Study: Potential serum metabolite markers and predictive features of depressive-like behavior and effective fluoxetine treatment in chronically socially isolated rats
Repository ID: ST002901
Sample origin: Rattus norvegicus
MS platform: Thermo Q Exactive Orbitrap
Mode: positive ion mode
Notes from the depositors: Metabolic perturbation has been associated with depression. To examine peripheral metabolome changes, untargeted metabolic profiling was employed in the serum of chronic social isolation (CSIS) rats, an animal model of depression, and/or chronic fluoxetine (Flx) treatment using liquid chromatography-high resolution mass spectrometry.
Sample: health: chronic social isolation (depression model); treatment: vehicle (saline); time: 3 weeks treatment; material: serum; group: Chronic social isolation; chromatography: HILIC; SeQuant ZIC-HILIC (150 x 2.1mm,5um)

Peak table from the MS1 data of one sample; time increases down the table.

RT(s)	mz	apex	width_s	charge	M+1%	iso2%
955	164.920	1.0e5	23	-	-	-
955	205.118	1.0e5	13	-	-	-
955	109.076	8.8e4	23	-	-	-
955	204.134	7.3e4	13	-	-	-
955	171.089	7.0e4	16	-	-	-
955	222.068	6.3e4	292	-	-	-
955	150.055	4.5e4	46	-	-	-
955	284.869	2.4e4	13	-	-	-
955	206.073	2.4e4	40	-	-	-
955	195.993	2.0e4	109	-	-	-
955	133.063	1.7e4	13	-	-	-
958	88.076	9.5e5	136	-	-	-
958	226.080	5.5e5	836	-	-	-
958	60.045	2.6e5	23	-	-	-
958	192.074	1.9e5	16	-	-	-
958	276.154	1.6e5	13	-	-	-
958	208.180	1.3e5	13	-	-	-
958	214.056	6.4e4	13	-	-	-
958	294.227	3.3e4	136	-	-	-
958	165.010	3.1e4	622	-	-	-
958	238.082	2.1e4	39	-	-	-
958	210.112	1.9e4	36	-	-	-
958	140.010	1.7e4	43	-	-	-
962	130.159	4.9e5	30	-	-	-
962	91.095	3.5e4	739	-	-	-
962	139.123	2.4e4	63	-	-	-
962	319.989	2.1e4	23	-	-	-
962	117.102	1.8e4	89	-	-	-
962	518.320	1.8e4	49	-	-	-
962	163.133	1.7e4	33	-	-	-
965	93.044	1.8e5	10	-	-	-
965	298.186	2.6e4	23	-	-	-
965	256.091	1.6e4	46	-	-	-
968	156.083	4.9e5	16	-	-	-
968	82.052	1.4e5	16	-	-	-
968	110.075	1.2e5	13	-	-	-
968	138.066	1.1e5	13	-	-	-
968	156.064	1.0e5	10	-	-	-
968	139.050	9.2e4	16	-	-	-
968	224.051	7.8e4	16	-	-	-
968	139.086	5.0e4	23	-	-	-
968	333.115	4.8e4	13	-	-	-
968	159.113	3.4e4	96	-	-	-
968	196.105	3.2e4	16	-	-	-
968	355.097	2.4e4	13	-	-	-
968	145.049	1.9e4	36	-	-	-
971	164.084	6.3e5	13	-	-	-
971	84.057	5.5e5	155	-	-	-
971	187.070	4.3e5	20	-	-	-
971	311.145	3.7e5	13	-	-	-
971	164.091	2.8e5	13	-	-	-
971	111.055	2.8e5	20	-	-	-
971	111.068	2.1e5	13	-	-	-
971	333.127	1.9e5	13	-	-	-
971	117.076	1.8e5	13	-	-	-
971	112.087	1.5e5	16	-	-	-
971	320.157	1.3e5	13	-	-	-
971	157.097	9.4e4	20	-	-	-
971	256.001	9.1e4	20	-	-	-
971	167.092	7.4e4	13	-	-	-
971	342.139	7.1e4	13	-	-	-
971	355.109	6.3e4	13	-	-	-
971	365.064	6.1e4	13	-	-	-
971	141.102	5.4e4	20	-	-	-
971	134.071	4.7e4	23	-	-	-
971	121.039	2.6e4	43	-	-	-
971	127.086	2.5e4	625	-	-	-
971	179.055	2.4e4	13	-	-	-
971	134.081	2.2e4	103	-	-	-
971	163.087	2.0e4	23	-	-	-
971	811.600	1.6e4	33	-	-	-
975	105.042	6.1e5	23	-	-	-
975	200.040	4.6e5	23	1	7	-
975	377.091	5.6e4	16	-	-	-
975	218.149	5.2e4	13	-	-	-
975	387.046	4.2e4	13	-	-	-
975	136.087	2.0e4	20	-	-	-
975	238.082	1.9e4	26	-	-	-
975	71.013	1.9e4	321	-	-	-
975	95.056	1.6e4	20	-	-	-
978	90.055	1.0e6	33	-	-	-
978	84.081	8.4e5	23	-	-	-
978	182.140	9.5e4	13	-	-	-
978	123.091	4.1e4	33	-	-	-
978	277.983	3.0e4	20	-	-	-
978	178.071	2.4e4	162	-	-	-
978	72.044	2.4e4	103	-	-	-
978	151.086	2.1e4	162	-	-	-
981	187.107	2.7e4	16	-	-	-
981	204.123	1.7e4	27	-	-	-
985	131.089	5.5e4	20	-	-	-
985	260.171	3.9e4	26	-	-	-
985	119.060	1.9e4	60	-	-	-
988	130.159	5.2e5	23	1	11	-
988	61.029	1.6e5	285	-	-	-
988	219.082	1.5e5	23	-	-	-
988	130.122	1.3e5	13	-	-	-
988	223.144	1.1e5	13	-	-	-
988	627.700	9.0e4	17	-	-	-
988	83.080	5.0e4	79	-	-	-
